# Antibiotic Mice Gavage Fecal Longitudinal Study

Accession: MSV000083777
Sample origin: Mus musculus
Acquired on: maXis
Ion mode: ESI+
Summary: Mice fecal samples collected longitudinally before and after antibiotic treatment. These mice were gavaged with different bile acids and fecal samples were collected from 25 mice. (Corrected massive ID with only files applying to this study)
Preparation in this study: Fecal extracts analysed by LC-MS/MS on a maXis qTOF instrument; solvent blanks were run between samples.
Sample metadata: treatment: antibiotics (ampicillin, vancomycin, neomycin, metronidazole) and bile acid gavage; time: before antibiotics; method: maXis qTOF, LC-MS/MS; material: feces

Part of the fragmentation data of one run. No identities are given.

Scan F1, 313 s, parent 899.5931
"255.164","39"
"257.169","30"
"355.261","40"
"373.244","30"
"377.275","29"
"379.286","60"
"380.296","28"
"391.285","28"
"392.298","54"
"395.289","54"
"399.253","29"
"410.265","28"
"425.242","35"
"429.220","41"
"431.274","43"
"455.279","28"
"473.296","359"
"474.305","108"
"491.240","31"
"491.310","999"
"492.311","309"
"493.318","32"

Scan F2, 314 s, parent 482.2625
"86.095","69"
"109.099","42"
"120.080","51"
"132.080","84"
"143.083","52"
"158.095","450"
"160.077","95"
"160.109","56"
"166.087","44"
"169.132","246"
"176.105","999"
"177.107","171"
"188.142","291"
"189.145","114"
"203.115","80"
"245.164","199"
"279.164","49"
"289.190","531"
"290.194","122"
"317.180","88"
"335.186","82"
"353.195","63"

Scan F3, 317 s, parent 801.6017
"237.158","22"
"344.260","59"
"353.227","23"
"361.284","663"
"362.286","168"
"363.292","25"
"379.293","999"
"380.296","210"
"381.290","21"
"393.207","20"
"405.312","21"
"406.308","23"
"423.323","23"
"445.302","41"

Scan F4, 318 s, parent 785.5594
"173.094","21"
"178.063","20"
"180.103","21"
"243.128","23"
"279.219","24"
"280.231","24"
"290.207","23"
"344.256","77"
"345.260","23"
"361.226","34"
"361.282","562"
"362.287","133"
"363.287","23"
"374.289","20"
"379.291","999"
"380.296","267"
"381.296","26"
"427.247","28"
"445.304","39"

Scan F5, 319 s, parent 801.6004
"116.069","28"
"219.179","21"
"229.196","22"
"255.173","24"
"263.126","27"
"273.183","53"
"290.204","21"
"340.194","21"
"344.252","93"
"361.282","796"
"362.287","193"
"363.287","34"
"365.304","21"
"379.292","999"
"380.295","260"
"381.296","28"
"383.332","25"
"387.288","22"
"391.282","44"
"405.317","23"
"455.259","25"
"487.268","35"

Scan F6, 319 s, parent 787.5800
"233.153","30"
"255.167","33"
"279.233","70"
"290.210","24"
"293.206","54"
"301.208","41"
"321.226","35"
"323.129","24"
"344.258","60"
"356.220","27"
"361.280","478"
"362.164","36"
"362.284","142"
"365.311","66"
"373.267","35"
"379.149","24"
"379.292","999"
"380.291","339"
"401.242","23"
"438.259","27"
"445.299","96"
"471.206","24"

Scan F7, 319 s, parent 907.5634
"86.098","34"
"130.057","26"
"131.088","29"
"177.065","49"
"213.097","33"
"215.134","36"
"226.080","29"
"229.117","32"
"243.118","38"
"255.146","27"
"255.181","29"
"259.194","27"
"263.146","27"
"301.207","32"
"353.138","26"
"361.288","237"
"362.290","40"
"365.314","55"
"379.185","28"
"379.292","999"
"380.297","182"
"381.296","67"

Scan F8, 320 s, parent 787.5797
"159.054","70"
"163.113","84"
"171.117","57"
"269.112","62"
"279.224","171"
"293.212","76"
"319.216","63"
"323.146","64"
"331.216","70"
"355.265","61"
"361.280","383"
"362.288","156"
"373.272","57"
"379.293","999"
"380.296","291"
"409.255","60"
"425.239","59"
"441.163","57"
"458.328","57"
"503.312","62"
"736.681","69"
"785.475","80"

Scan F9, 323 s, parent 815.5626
"126.022","27"
"261.185","20"
"319.243","21"
"337.248","59"
"353.238","30"
"355.260","999"
"356.263","160"
"357.265","49"
"371.253","27"
"373.271","747"
"374.275","132"
"389.264","76"
"390.269","29"
"391.280","67"
"406.259","57"
"407.273","121"
"408.274","30"
"504.180","26"

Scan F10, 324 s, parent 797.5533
"120.091","59"
"126.021","50"
"151.036","48"
"180.096","92"
"245.159","48"
"277.214","51"
"293.123","54"
"299.133","51"
"344.183","55"
"353.243","89"
"355.261","999"
"356.268","318"
"371.262","146"
"373.224","64"
"373.272","411"
"374.272","102"
"388.248","59"
"389.267","164"
"390.272","86"
"413.178","50"
"703.865","63"
"775.929","49"

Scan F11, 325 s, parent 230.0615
"102.048","62"
"103.054","72"
"115.052","96"
"117.067","92"
"127.053","84"
"128.060","999"
"129.064","216"
"144.060","54"
"145.063","268"
"146.017","126"
"155.056","160"
"161.041","335"
"162.047","54"
"171.024","164"
"172.018","53"
"186.035","82"
"188.024","59"
"189.036","257"
"214.029","80"
"215.036","435"
"216.042","52"
"230.058","166"

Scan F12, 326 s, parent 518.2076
"107.086","55"
"120.079","105"
"125.098","55"
"133.100","57"
"136.073","73"
"162.113","175"
"163.111","63"
"164.067","100"
"174.092","58"
"180.096","55"
"187.143","84"
"189.125","70"
"197.117","61"
"203.136","58"
"217.137","55"
"228.049","177"
"241.159","55"
"375.104","127"
"393.125","999"
"394.115","208"
"515.337","121"
"516.339","129"

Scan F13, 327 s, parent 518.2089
"85.028","51"
"120.081","46"
"131.089","51"
"136.073","44"
"147.116","73"
"159.111","41"
"162.051","51"
"162.109","107"
"164.069","91"
"179.095","161"
"188.068","60"
"191.099","50"
"203.101","47"
"214.033","163"
"228.048","73"
"273.216","46"
"393.125","999"
"394.124","295"
"395.104","48"
"395.137","64"
"515.329","97"
"516.321","69"

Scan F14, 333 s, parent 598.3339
"120.081","62"
"124.071","84"
"125.082","59"
"135.114","62"
"146.056","175"
"162.053","467"
"180.100","999"
"181.104","513"
"182.107","134"
"190.048","257"
"191.053","54"
"193.111","52"
"197.125","49"
"208.059","268"
"303.163","173"
"304.168","374"
"305.176","134"
"344.162","90"
"345.181","87"
"346.178","96"
"356.258","47"
"471.253","64"

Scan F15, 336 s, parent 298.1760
"85.065","51"
"95.084","80"
"108.080","220"
"109.080","51"
"121.101","60"
"122.097","59"
"123.037","150"
"124.046","98"
"124.070","74"
"126.092","162"
"131.077","62"
"133.098","66"
"138.085","75"
"145.069","58"
"152.954","51"
"166.084","569"
"168.093","62"
"180.100","999"
"181.104","69"
"266.144","55"
"271.128","62"
"285.157","95"

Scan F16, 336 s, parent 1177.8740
"357.276","999"
"358.282","234"
"359.289","36"
"375.286","152"
"376.290","62"
"785.589","28"
"786.600","36"

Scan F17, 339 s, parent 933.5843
"202.085","37"
"208.061","47"
"230.042","39"
"303.171","65"
"313.154","202"
"315.165","85"
"316.169","36"
"325.148","136"
"326.150","60"
"327.162","39"
"381.307","40"
"385.345","53"
"443.272","90"
"515.316","41"
"527.311","42"
"613.363","41"
"615.315","999"
"616.317","374"
"617.324","883"
"618.332","369"
"619.334","396"
"620.348","82"

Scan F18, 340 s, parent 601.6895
"146.059","60"
"162.053","399"
"163.054","47"
"180.100","101"
"181.103","55"
"183.161","25"
"190.048","378"
"191.049","74"
"208.058","999"
"209.061","224"
"210.059","33"
"217.137","49"
"305.183","20"
"306.184","21"
"337.245","23"
"355.261","75"
"356.259","30"

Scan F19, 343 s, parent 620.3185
"148.071","73"
"204.970","59"
"230.040","474"
"231.043","74"
"247.924","73"
"331.957","117"
"351.953","69"
"352.940","82"
"354.940","64"
"371.964","56"
"393.973","277"
"395.964","113"
"413.989","102"
"415.967","179"
"455.984","137"
"475.999","207"
"477.988","443"
"478.979","96"
"540.005","999"
"541.004","78"
"558.015","318"
"620.322","123"

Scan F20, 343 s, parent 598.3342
"135.114","23"
"144.040","21"
"146.060","47"
"147.117","65"
"159.115","25"
"161.133","25"
"162.053","999"
"163.056","145"
"180.101","204"
"181.102","44"
"183.146","33"
"190.049","528"
"191.051","57"
"208.059","727"
"209.061","66"
"211.141","24"
"213.161","21"
"217.135","25"
"303.169","30"
"338.254","23"
"355.275","26"
"457.250","27"

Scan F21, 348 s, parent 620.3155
"230.040","999"
"231.044","104"
"269.990","59"
"289.945","89"
"290.920","75"
"291.929","72"
"329.959","57"
"331.952","131"
"351.950","60"
"371.969","51"
"393.968","167"
"395.960","55"
"413.971","167"
"415.975","123"
"455.985","191"
"475.992","170"
"477.984","351"
"478.988","49"
"540.005","637"
"541.015","56"
"558.014","256"
"620.314","266"

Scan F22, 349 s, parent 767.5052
"109.101","39"
"123.116","76"
"131.085","61"
"137.129","131"
"165.162","42"
"173.130","46"
"177.054","43"
"177.127","42"
"179.141","65"
"191.143","80"
"195.141","80"
"197.153","44"
"223.171","51"
"243.211","88"
"261.220","147"
"262.221","44"
"293.245","999"
"294.250","209"
"295.248","42"
"339.262","47"
"357.274","251"
"358.277","56"

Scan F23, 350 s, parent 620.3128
"125.992","85"
"133.099","74"
"230.042","354"
"231.041","76"
"270.980","72"
"287.939","76"
"289.945","116"
"331.954","204"
"351.960","132"
"353.950","147"
"393.966","277"
"395.959","102"
"413.976","109"
"415.967","148"
"455.991","180"
"475.989","323"
"477.941","94"
"477.984","550"
"540.002","999"
"540.988","69"
"558.015","378"
"620.316","124"

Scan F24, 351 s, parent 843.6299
"116.069","56"
"199.148","59"
"235.179","60"
"247.165","82"
"293.247","59"
"339.271","116"
"340.268","55"
"356.261","76"
"357.276","999"
"358.278","323"
"373.268","128"
"375.284","237"
"376.284","75"
"379.296","125"
"395.284","55"
"396.311","58"
"397.308","536"
"398.313","126"
"415.318","334"
"416.318","88"
"417.329","56"
"453.198","53"

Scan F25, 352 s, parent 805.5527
"357.272","46"
"373.270","30"
"413.263","999"
"414.266","261"
"415.275","215"
"416.284","35"
"431.275","28"

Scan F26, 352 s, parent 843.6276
"173.135","88"
"199.143","90"
"309.260","84"
"337.250","118"
"339.269","136"
"355.261","490"
"356.267","109"
"357.200","106"
"357.275","999"
"358.276","234"
"373.270","530"
"374.278","194"
"375.282","164"
"391.284","545"
"392.286","189"
"397.308","465"
"398.317","83"
"413.297","98"
"415.317","705"
"416.308","89"
"452.229","104"
"457.243","88"

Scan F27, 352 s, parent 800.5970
"309.256","49"
"337.254","28"
"355.259","260"
"356.266","58"
"357.277","148"
"358.276","35"
"373.272","593"
"374.274","115"
"375.277","37"
"391.216","30"
"391.281","840"
"392.227","20"
"392.285","242"
"393.289","33"
"407.239","46"
"408.305","39"
"409.250","30"
"413.262","999"
"414.266","185"
"431.277","21"

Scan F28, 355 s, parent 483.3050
"93.070","51"
"123.043","73"
"126.021","55"
"135.118","76"
"136.066","61"
"146.063","54"
"149.096","81"
"150.099","52"
"160.126","55"
"175.146","58"
"189.126","97"
"190.024","62"
"228.045","999"
"229.049","130"
"230.046","50"
"255.203","59"
"256.038","183"
"257.046","80"
"274.045","90"
"325.167","55"
"341.132","199"
"483.302","81"

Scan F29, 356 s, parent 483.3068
"123.039","62"
"124.046","45"
"144.102","41"
"149.095","88"
"161.114","45"
"162.109","224"
"163.136","38"
"187.142","38"
"189.094","44"
"189.131","54"
"190.010","57"
"203.127","53"
"228.046","999"
"229.053","151"
"229.121","39"
"229.184","39"
"256.042","162"
"275.168","55"
"324.168","53"
"341.133","92"
"465.297","47"
"483.307","83"

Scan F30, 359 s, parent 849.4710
"119.084","410"
"120.085","36"
"135.079","147"
"136.082","35"
"147.062","20"
"229.151","44"
"281.135","128"
"287.172","34"
"315.166","47"
"384.227","23"
"412.218","34"
"415.207","345"
"416.212","97"
"426.260","25"
"437.124","35"
"437.191","999"
"438.195","266"
"439.203","32"
"480.246","148"
"481.249","46"
"621.320","27"
"734.437","20"

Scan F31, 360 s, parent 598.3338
"144.043","22"
"146.059","26"
"162.053","999"
"163.056","75"
"190.049","543"
"191.051","75"
"208.059","726"
"209.062","73"
"227.179","25"
"245.149","34"
"247.166","26"
"273.182","20"
"337.252","27"
"355.259","344"
"356.265","100"

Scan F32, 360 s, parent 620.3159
"187.146","29"
"208.058","38"
"209.060","53"
"230.040","999"
"231.045","82"
"247.928","44"
"289.942","41"
"353.949","39"
"393.965","130"
"413.262","288"
"413.978","45"
"414.266","83"
"415.970","73"
"455.994","72"
"475.994","107"
"477.981","199"
"478.986","39"
"540.005","406"
"541.013","35"
"558.011","195"
"602.034","27"
"620.317","425"

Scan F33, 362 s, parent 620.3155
"175.104","36"
"190.047","61"
"208.058","77"
"230.041","999"
"231.040","111"
"289.941","42"
"331.955","64"
"353.954","40"
"355.260","39"
"393.966","154"
"413.265","207"
"413.973","53"
"415.967","106"
"416.981","45"
"455.983","84"
"475.990","87"
"477.985","280"
"539.999","534"
"541.000","132"
"542.005","44"
"558.007","84"
"620.316","487"

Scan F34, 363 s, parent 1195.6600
"162.056","24"
"190.048","51"
"208.059","999"
"209.062","65"
"355.260","76"
"356.266","35"
"562.313","41"
"580.327","131"
"581.323","80"
"582.348","22"
"598.284","21"
"598.335","184"
"599.343","76"
"615.358","33"
"620.311","26"

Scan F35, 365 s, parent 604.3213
"83.087","38"
"109.096","36"
"133.063","41"
"133.098","37"
"140.067","59"
"172.070","36"
"188.096","40"
"191.039","42"
"205.160","40"
"207.004","77"
"209.133","54"
"214.045","999"
"215.052","141"
"244.130","47"
"294.133","41"
"358.270","50"
"390.148","37"
"413.260","91"
"414.265","49"
"440.263","42"
"602.293","37"
"604.320","267"

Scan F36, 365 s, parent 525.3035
"141.071","35"
"142.026","49"
"143.067","24"
"169.054","29"
"173.094","32"
"173.134","34"
"184.074","999"
"185.078","170"
"193.033","24"
"211.146","37"
"229.155","30"
"239.078","24"
"241.194","27"
"261.182","25"
"269.159","154"
"270.161","41"
"297.161","103"
"298.168","34"
"321.252","28"
"400.242","67"
"401.242","30"
"488.325","29"

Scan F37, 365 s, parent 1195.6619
"169.093","62"
"192.065","103"
"208.058","999"
"209.058","109"
"244.121","68"
"355.254","113"
"375.224","52"
"397.174","52"
"547.287","69"
"580.328","104"
"594.324","75"
"598.323","110"
"599.250","73"
"599.343","69"
"600.336","58"
"624.268","64"

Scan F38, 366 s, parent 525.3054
"120.078","54"
"149.131","68"
"150.059","77"
"161.135","70"
"184.045","57"
"184.075","999"
"185.076","188"
"189.119","54"
"199.144","51"
"199.174","55"
"203.106","55"
"215.178","70"
"217.156","56"
"228.046","50"
"235.163","95"
"239.184","64"
"243.214","57"
"269.158","287"
"270.161","118"
"339.267","110"
"367.184","53"
"401.258","94"

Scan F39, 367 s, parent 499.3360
"107.045","51"
"110.062","44"
"116.070","61"
"119.085","101"
"135.078","90"
"149.099","47"
"166.051","49"
"177.123","46"
"184.069","46"
"185.132","47"
"188.070","61"
"193.122","53"
"205.083","52"
"215.137","45"
"247.131","50"
"273.138","44"
"355.267","46"
"356.265","44"
"357.207","46"
"399.255","60"
"414.287","45"
"499.339","999"

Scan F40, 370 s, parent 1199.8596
"357.275","23"
"410.321","35"
"411.328","22"
"415.278","999"
"416.282","268"
"417.286","41"
"433.289","100"
"434.295","29"
"785.587","26"
"786.587","26"
"807.568","810"
"808.570","424"
"809.574","114"
"810.577","24"

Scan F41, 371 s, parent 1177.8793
"339.266","39"
"357.276","888"
"358.279","328"
"359.283","39"
"375.287","609"
"376.290","164"
"377.293","20"
"393.297","96"
"394.300","25"
"767.578","185"
"768.582","97"
"769.586","25"
"785.589","999"
"786.593","807"
"787.595","250"
"788.599","33"

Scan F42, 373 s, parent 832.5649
"198.052","22"
"216.060","49"
"268.263","43"
"299.256","757"
"300.259","154"
"301.262","22"
"379.223","87"
"380.223","22"
"422.264","229"
"423.264","48"
"440.274","999"
"441.276","188"
"442.279","38"

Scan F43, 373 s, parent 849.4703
"116.069","89"
"229.152","208"
"287.175","163"
"288.176","95"
"315.169","534"
"343.156","113"
"357.279","172"
"410.236","82"
"412.225","131"
"428.236","87"
"455.257","128"
"456.246","144"
"457.330","146"
"480.246","999"
"481.245","306"
"525.300","216"
"549.297","86"
"550.321","82"
"569.331","116"
"593.320","105"
"621.325","101"
"734.408","177"

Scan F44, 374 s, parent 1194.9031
"357.277","203"
"358.277","61"
"359.279","23"
"375.284","160"
"376.291","39"
"408.305","52"
"410.275","26"
"410.325","506"
"411.331","98"
"413.265","153"
"414.273","41"
"415.279","999"
"416.286","66"
"433.289","94"
"785.592","305"
"786.593","136"
"787.606","55"
"805.562","22"
"807.480","39"
"807.571","584"
"808.578","59"

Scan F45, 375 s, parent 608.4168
"135.116","75"
"162.128","49"
"181.121","55"
"187.152","86"
"218.154","59"
"259.207","70"
"279.182","66"
"295.215","53"
"311.168","50"
"339.273","71"
"340.254","63"
"357.278","999"
"358.274","207"
"359.278","117"
"375.285","71"
"431.263","54"
"447.239","74"
"449.271","102"
"450.252","66"
"467.272","96"
"605.359","62"
"608.423","152"

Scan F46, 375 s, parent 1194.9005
"357.277","216"
"358.277","57"
"375.283","96"
"408.308","148"
"409.250","26"
"409.318","30"
"410.323","341"
"411.329","97"
"412.326","29"
"413.263","403"
"414.267","86"
"415.194","27"
"415.278","999"
"416.282","36"
"433.288","94"
"785.587","257"
"786.591","154"
"787.593","47"
"801.498","32"
"805.552","26"
"807.570","595"
"808.562","80"

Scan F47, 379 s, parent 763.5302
"391.241","118"
"392.236","34"
"393.187","26"
"393.257","999"
"394.261","292"
"395.237","44"
"395.270","43"

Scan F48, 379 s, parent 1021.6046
"147.068","54"
"163.120","44"
"192.065","322"
"193.072","63"
"194.086","47"
"269.260","40"
"299.259","55"
"355.225","42"
"355.267","70"
"373.275","61"
"414.259","42"
"422.256","84"
"423.272","45"
"440.271","999"
"441.240","65"
"441.276","162"
"462.267","55"
"555.349","47"
"604.327","168"
"605.340","44"
"825.385","44"
"923.151","43"

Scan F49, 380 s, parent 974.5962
"146.057","50"
"151.077","43"
"169.095","42"
"192.063","986"
"193.069","96"
"213.115","48"
"312.165","47"
"355.262","113"
"356.276","56"
"394.276","40"
"561.366","41"
"564.332","45"
"582.345","69"
"583.351","41"
"584.357","44"
"600.313","36"
"604.208","38"
"604.323","999"
"605.322","427"
"606.230","45"
"606.302","37"
"606.334","80"

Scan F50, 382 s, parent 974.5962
"146.057","89"
"184.073","72"
"192.064","971"
"193.064","222"
"214.047","62"
"293.203","31"
"355.263","156"
"356.268","81"
"373.266","34"
"413.262","44"
"478.273","46"
"478.305","34"
"520.359","41"
"546.317","31"
"564.319","42"
"565.333","44"
"582.335","70"
"583.333","55"
"601.256","31"
"604.320","999"
"605.327","464"
"606.333","125"

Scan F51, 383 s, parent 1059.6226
"192.064","65"
"193.068","28"
"216.062","24"
"308.294","21"
"337.268","154"
"338.276","44"
"355.259","26"
"460.277","72"
"461.284","23"
"478.189","24"
"478.291","999"
"479.296","220"
"480.294","60"
"482.311","57"
"520.328","35"
"582.331","31"
"604.317","32"
"605.312","20"

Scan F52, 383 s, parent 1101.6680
"184.070","258"
"192.009","37"
"192.066","91"
"193.070","42"
"213.119","25"
"247.061","29"
"354.263","30"
"478.296","88"
"479.291","35"
"502.334","30"
"503.326","51"
"518.322","27"
"519.325","34"
"520.260","38"
"520.337","999"
"521.342","211"
"522.254","26"
"522.342","74"
"582.345","35"
"604.321","66"
"605.317","49"
"1090.814","41"

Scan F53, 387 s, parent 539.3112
"104.106","410"
"146.982","48"
"166.086","64"
"184.069","22"
"337.271","53"
"339.264","65"
"483.172","31"
"483.244","999"
"484.244","84"
"502.322","25"
"504.346","88"
"505.352","37"

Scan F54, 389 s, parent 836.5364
"104.104","249"
"129.116","41"
"162.018","46"
"201.128","41"
"230.121","42"
"267.132","46"
"304.028","48"
"345.212","47"
"391.217","45"
"391.252","42"
"470.260","41"
"481.323","45"
"483.240","289"
"484.254","122"
"502.320","65"
"542.256","39"
"542.318","999"
"542.525","39"
"543.324","428"
"696.413","40"
"746.466","41"
"773.863","40"

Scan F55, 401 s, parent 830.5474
"104.105","251"
"105.111","40"
"158.093","30"
"168.086","22"
"255.089","20"
"279.078","24"
"279.237","24"
"281.177","20"
"289.176","28"
"305.249","26"
"312.117","22"
"312.194","36"
"367.330","47"
"459.246","548"
"460.246","102"
"461.253","33"
"496.340","23"
"497.343","28"
"503.357","25"
"518.318","999"
"519.318","297"
"775.446","23"

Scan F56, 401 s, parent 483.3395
"95.887","50"
"98.981","155"
"105.069","59"
"123.116","47"
"135.050","44"
"141.090","57"
"144.096","44"
"149.090","47"
"159.114","51"
"162.015","44"
"163.013","47"
"189.117","50"
"227.109","46"
"239.227","61"
"244.040","50"
"256.848","46"
"267.201","53"
"313.273","231"
"314.266","57"
"399.260","45"
"481.321","67"
"483.340","999"

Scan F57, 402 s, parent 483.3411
"86.093","52"
"98.982","94"
"109.993","78"
"110.075","66"
"121.104","73"
"130.084","68"
"135.116","153"
"137.129","50"
"155.013","80"
"163.033","53"
"167.077","59"
"170.080","59"
"184.071","56"
"196.076","65"
"213.014","52"
"228.042","50"
"258.047","54"
"273.104","64"
"309.310","49"
"313.273","160"
"314.273","74"
"483.341","999"

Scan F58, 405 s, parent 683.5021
"96.087","15"
"107.081","10"
"155.104","10"
"169.101","11"
"181.126","15"
"196.125","11"
"203.092","9"
"241.135","11"
"261.165","9"
"280.237","12"
"319.147","12"
"335.146","12"
"362.151","10"
"387.238","12"
"389.243","13"
"393.236","13"
"393.263","12"
"668.479","9"
"680.435","20"
"681.336","13"
"681.487","13"
"683.504","999"

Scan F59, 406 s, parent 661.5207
"95.086","34"
"109.099","65"
"151.143","30"
"153.124","51"
"161.133","44"
"173.118","46"
"179.137","40"
"181.122","30"
"187.142","48"
"195.132","38"
"209.153","49"
"243.207","128"
"261.221","285"
"262.221","90"
"279.229","999"
"280.230","140"
"281.234","26"
"297.240","234"
"298.249","54"
"311.245","32"
"329.261","29"
"367.342","26"

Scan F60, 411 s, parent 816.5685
"86.098","54"
"104.104","736"
"105.106","65"
"116.072","51"
"173.128","50"
"177.056","47"
"181.090","58"
"182.057","63"
"183.143","48"
"223.068","46"
"351.210","48"
"374.253","46"
"463.136","47"
"485.259","521"
"486.264","127"
"544.336","999"
"545.334","356"
"546.340","110"

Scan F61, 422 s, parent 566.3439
"81.063","44"
"95.085","70"
"102.137","49"
"123.117","45"
"135.119","91"
"146.059","999"
"147.062","135"
"149.123","49"
"159.116","62"
"161.129","89"
"163.147","45"
"165.089","373"
"174.056","329"
"175.153","45"
"189.125","43"
"192.062","404"
"201.163","65"
"221.145","65"
"247.164","59"
"293.202","50"
"339.269","58"
"357.276","160"

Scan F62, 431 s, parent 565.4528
"95.085","58"
"149.130","146"
"163.145","66"
"169.119","70"
"177.166","90"
"189.161","57"
"190.901","59"
"195.134","210"
"196.142","65"
"203.182","93"
"205.157","57"
"209.152","97"
"217.189","69"
"223.173","63"
"245.225","130"
"249.179","240"
"277.211","61"
"323.269","154"
"341.256","62"
"341.283","245"
"359.293","999"
"360.294","289"

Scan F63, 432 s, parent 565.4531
"107.087","87"
"131.087","66"
"135.114","65"
"147.105","59"
"149.131","250"
"151.145","63"
"163.153","57"
"182.126","55"
"195.137","135"
"196.138","83"
"209.156","89"
"235.164","76"
"241.216","81"
"249.182","286"
"275.010","52"
"277.206","104"
"323.269","151"
"325.344","53"
"341.282","215"
"359.294","999"
"360.297","204"
"547.403","60"
